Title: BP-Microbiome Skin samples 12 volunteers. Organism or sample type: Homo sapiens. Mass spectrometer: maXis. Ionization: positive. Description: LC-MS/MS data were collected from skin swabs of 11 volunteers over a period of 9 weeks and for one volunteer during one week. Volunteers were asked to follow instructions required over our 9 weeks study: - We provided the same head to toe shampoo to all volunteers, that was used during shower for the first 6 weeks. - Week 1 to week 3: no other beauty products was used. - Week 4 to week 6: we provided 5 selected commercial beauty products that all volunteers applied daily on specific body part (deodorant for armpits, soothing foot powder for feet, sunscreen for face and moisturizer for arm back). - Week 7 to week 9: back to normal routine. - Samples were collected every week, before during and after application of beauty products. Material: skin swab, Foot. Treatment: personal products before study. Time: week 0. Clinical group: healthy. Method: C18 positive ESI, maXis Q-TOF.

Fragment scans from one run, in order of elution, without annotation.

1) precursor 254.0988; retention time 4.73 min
95.083:232;
145.100:486;
153.132:366;
170.052:394;
170.981:211;
171.879:458;
172.098:296;
172.122:366;
192.917:373;
193.998:317;
194.075:359;
195.085:430;
203.056:63;
226.919:246;
234.948:232;
254.098:1000

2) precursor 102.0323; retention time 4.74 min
79.017:423;
84.955:359;
88.026:1000;
94.045:385;
97.029:910

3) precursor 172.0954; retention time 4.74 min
89.936:662;
97.104:831;
105.069:1000;
107.086:634;
113.023:690;
114.090:634;
127.074:620;
130.974:493;
131.931:605;
148.974:676;
153.979:718;
155.106:591;
172.097:930

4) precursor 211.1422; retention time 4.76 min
130.088:579;
133.084:482;
133.964:438;
146.966:386;
152.935:518;
158.021:421;
159.035:377;
161.009:412;
164.805:53;
176.096:438;
193.002:386;
195.035:395;
198.106:509;
200.124:544;
202.023:491;
203.958:307;
209.137:562;
211.140:1000

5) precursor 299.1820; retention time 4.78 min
109.099:448;
133.089:687;
135.140:521;
136.946:385;
140.138:709;
183.169:542;
209.143:510;
214.836:62;
233.063:448;
240.232:1000;
241.230:510;
257.247:490;
261.158:490;
276.257:427;
281.052:365;
283.172:479

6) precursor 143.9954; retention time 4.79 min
84.959:1000;
121.968:330;
125.934:487;
131.958:539

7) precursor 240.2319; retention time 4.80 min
113.130:283;
159.974:391;
172.092:362;
180.056:370;
181.085:420;
184.204:464;
208.089:427;
240.229:1000

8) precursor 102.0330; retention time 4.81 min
79.015:815;
88.022:1000;
91.025:346;
96.969:327;
97.027:426;
97.045:235

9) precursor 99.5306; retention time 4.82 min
79.035:177;
88.022:1000;
97.026:598

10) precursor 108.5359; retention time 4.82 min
87.004:718;
88.020:972;
96.012:1000;
97.865:831;
98.038:268

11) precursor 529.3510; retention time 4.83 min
82.940:425;
83.020:469;
99.078:381;
244.176:442;
249.108:566;
283.009:442;
293.209:620;
309.213:407;
322.346:416;
324.248:389;
329.975:469;
366.178:513;
367.197:602;
422.934:407;
428.751:442;
428.998:398;
453.051:442;
461.109:513;
467.041:398;
485.333:407;
486.258:398;
498.485:593;
507.496:531;
512.347:469;
519.006:504;
519.510:381;
521.864:593;
529.348:1000

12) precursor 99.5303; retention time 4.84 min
79.019:431;
88.022:1000;
97.012:323;
97.027:289

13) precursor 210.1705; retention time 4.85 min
82.028:843;
86.113:650;
89.058:566;
95.087:650;
99.045:385;
100.100:723;
130.089:832;
133.964:614;
138.131:626;
150.099:639;
154.970:626;
167.954:542;
175.121:217;
175.145:699;
176.912:735;
178.040:1000;
186.087:855;
193.124:205;
205.950:72

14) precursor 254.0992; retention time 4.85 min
149.119:289;
169.987:317;
172.095:965;
173.897:127;
177.123:268;
194.078:739;
194.927:359;
197.117:317;
202.085:408;
209.186:465;
210.851:345;
210.961:99;
211.077:345;
237.141:317;
237.224:338;
241.811:359;
251.102:451;
254.101:1000

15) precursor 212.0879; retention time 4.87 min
82.946:340;
130.086:395;
132.098:88;
150.067:279;
157.033:538;
169.956:231;
178.013:306;
195.118:347;
212.087:1000

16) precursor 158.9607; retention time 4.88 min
90.980:1000;
114.086:800;
123.123:725;
141.959:938;
142.089:625;
142.124:587

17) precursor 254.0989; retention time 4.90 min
105.038:239;
121.100:204;
167.115:214;
172.095:527;
173.099:398;
177.958:234;
182.906:194;
190.171:274;
198.098:293;
198.137:164;
230.931:114;
232.072:174;
235.238:134;
252.126:259;
254.101:1000

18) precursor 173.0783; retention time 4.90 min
114.095:368;
143.998:624;
148.975:353;
149.977:384;
155.019:368;
173.079:1000

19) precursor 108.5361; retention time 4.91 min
87.006:400;
90.527:353;
97.514:753;
98.013:318;
98.511:1000;
99.510:271;
99.530:318;
100.315:218;
100.361:47;
101.351:182;
106.515:259

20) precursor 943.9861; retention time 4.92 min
139.095:361;
142.943:353;
250.252:346;
267.116:323;
308.196:331;
338.264:707;
373.013:338;
450.162:338;
471.286:421;
486.894:361;
508.163:398;
529.357:331;
538.738:398;
577.042:353;
612.680:346;
616.820:353;
617.082:346;
635.679:406;
641.235:602;
666.492:428;
729.018:346;
753.416:323;
759.868:338;
828.348:353;
837.660:361;
910.578:391;
914.271:421;
943.997:1000

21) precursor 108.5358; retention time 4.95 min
86.664:553;
88.507:528;
89.505:547;
98.509:1000

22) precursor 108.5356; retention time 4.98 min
87.001:1000;
87.071:322;
96.008:583;
96.097:148;
97.987:487;
100.080:148;
103.138:391

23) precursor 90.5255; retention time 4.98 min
79.017:545;
85.516:556;
88.021:1000

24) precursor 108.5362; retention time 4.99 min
86.286:142;
90.949:126;
91.394:57;
96.010:211;
97.517:275;
98.511:1000;
101.585:69;
108.539:219

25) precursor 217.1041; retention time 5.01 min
136.888:349;
137.142:418;
158.085:438;
167.027:233;
179.033:233;
217.104:1000

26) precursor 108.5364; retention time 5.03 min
74.972:221;
87.004:1000;
98.011:142;
99.082:97;
105.095:133

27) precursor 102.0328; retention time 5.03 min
75.010:336;
79.018:115;
82.023:304;
84.956:253;
88.023:1000;
90.019:318;
97.025:406;
100.034:249

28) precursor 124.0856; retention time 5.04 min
86.989:240;
88.932:328;
91.026:339;
100.036:234;
122.038:323;
124.084:1000

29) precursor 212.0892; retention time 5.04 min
125.094:574;
130.084:870;
131.083:443;
137.142:296;
151.189:417;
155.064:400;
193.127:522;
195.124:252;
195.143:478;
210.191:661;
212.088:1000

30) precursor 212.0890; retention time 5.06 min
83.022:197;
97.942:114;
129.085:109;
130.084:1000;
130.149:223;
153.127:155;
170.153:285;
175.084:306;
180.123:93;
187.997:290;
191.024:176;
194.946:181;
195.126:244;
196.125:280;
212.090:477

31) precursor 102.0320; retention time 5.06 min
79.017:525;
88.021:1000;
97.029:687

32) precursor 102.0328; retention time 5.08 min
79.015:664;
88.022:1000;
91.029:410;
100.036:664

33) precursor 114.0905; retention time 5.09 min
113.069:108;
114.039:32;
114.060:88;
114.091:1000

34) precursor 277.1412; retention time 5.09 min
80.932:46;
105.071:366;
133.920:214;
134.854:153;
145.018:450;
149.019:92;
166.088:397;
179.108:412;
201.176:397;
204.037:473;
215.895:321;
223.999:260;
255.922:489;
256.084:504;
258.942:275;
259.189:290;
261.138:443;
277.141:1000

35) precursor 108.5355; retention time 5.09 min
87.003:711;
98.014:1000;
105.016:771

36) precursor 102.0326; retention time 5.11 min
79.012:673;
79.026:418;
88.020:1000;
97.027:745;
100.035:867

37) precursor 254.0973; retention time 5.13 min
103.937:343;
111.116:271;
135.112:254;
158.024:193;
163.079:254;
163.104:337;
170.036:105;
170.156:99;
171.835:227;
172.096:785;
173.096:315;
174.099:265;
175.158:243;
193.046:332;
217.091:370;
219.214:193;
229.992:227;
237.187:238;
239.149:210;
254.096:1000

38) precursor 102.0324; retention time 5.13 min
79.016:615;
88.022:736;
99.021:1000;
99.106:549

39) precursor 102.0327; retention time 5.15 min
79.015:1000;
85.945:392;
87.019:946;
88.023:824;
91.027:676;
97.025:487

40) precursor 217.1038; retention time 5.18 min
115.056:119;
127.108:370;
148.070:496;
176.973:274;
179.214:178;
194.938:519;
200.028:430;
201.044:348;
217.105:1000

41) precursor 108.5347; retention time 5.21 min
80.069:1000;
88.018:912;
106.033:789

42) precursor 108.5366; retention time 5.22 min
79.016:680;
87.006:1000;
97.989:827;
98.013:827

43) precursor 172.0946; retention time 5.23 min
89.940:514;
97.991:360;
112.955:423;
113.940:414;
114.086:369;
130.968:450;
140.065:234;
141.949:432;
148.016:541;
148.974:1000;
149.977:478;
150.911:171;
150.977:613;
153.970:469;
160.039:441;
172.097:549

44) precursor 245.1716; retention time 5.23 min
110.104:306;
115.035:347;
155.106:542;
162.006:243;
172.101:347;
185.130:576;
186.112:1000;
187.105:382;
190.042:340;
203.946:194;
209.149:229;
212.141:368;
223.096:507;
228.127:299

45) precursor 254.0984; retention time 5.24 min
87.049:306;
95.083:361;
132.880:367;
147.137:354;
152.974:361;
172.098:422;
194.979:272;
212.010:129;
219.138:279;
237.141:367;
238.189:286;
254.098:1000

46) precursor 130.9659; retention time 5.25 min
100.011:102;
107.968:203;
111.022:938;
112.021:602;
112.961:453;
113.963:1000;
120.024:641

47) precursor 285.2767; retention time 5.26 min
85.106:391;
111.117:687;
127.110:87;
139.111:478;
166.029:644;
213.847:217;
218.911:356;
227.136:591;
240.240:296;
249.997:348;
251.205:530;
261.842:504;
268.261:896;
270.855:78;
272.004:217;
285.277:1000

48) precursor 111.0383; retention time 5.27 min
79.018:455;
87.006:224;
88.021:1000;
97.029:567

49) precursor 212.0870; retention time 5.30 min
83.018:265;
89.056:456;
107.071:346;
115.998:302;
123.081:529;
130.089:1000;
141.003:302;
169.089:272;
171.981:382;
193.127:323;
194.943:427;
195.121:448;
212.085:441

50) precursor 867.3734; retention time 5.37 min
139.041:100;
157.080:70;
258.086:80;
291.238:108;
307.094:68;
318.180:92;
393.308:78;
395.326:100;
410.268:91;
416.966:73;
449.252:86;
453.164:1000;
453.262:89;
454.171:347;
455.162:210;
457.258:72;
459.071:76;
525.931:68;
545.323:78;
548.340:75;
565.146:78;
653.286:89;
656.170:72;
708.139:70;
779.446:86;
824.482:73;
855.683:80;
865.520:86

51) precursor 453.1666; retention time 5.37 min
86.096:136;
129.052:115;
197.184:121;
204.023:91;
237.080:136;
245.211:79;
267.171:119;
268.270:117;
269.933:138;
277.113:85;
290.245:87;
291.159:100;
325.182:115;
338.103:89;
351.934:74;
383.292:91;
393.304:79;
403.087:85;
409.281:72;
409.337:123;
410.295:117;
420.166:70;
430.119:121;
437.909:111;
438.196:123;
449.213:94;
451.314:111;
453.163:1000
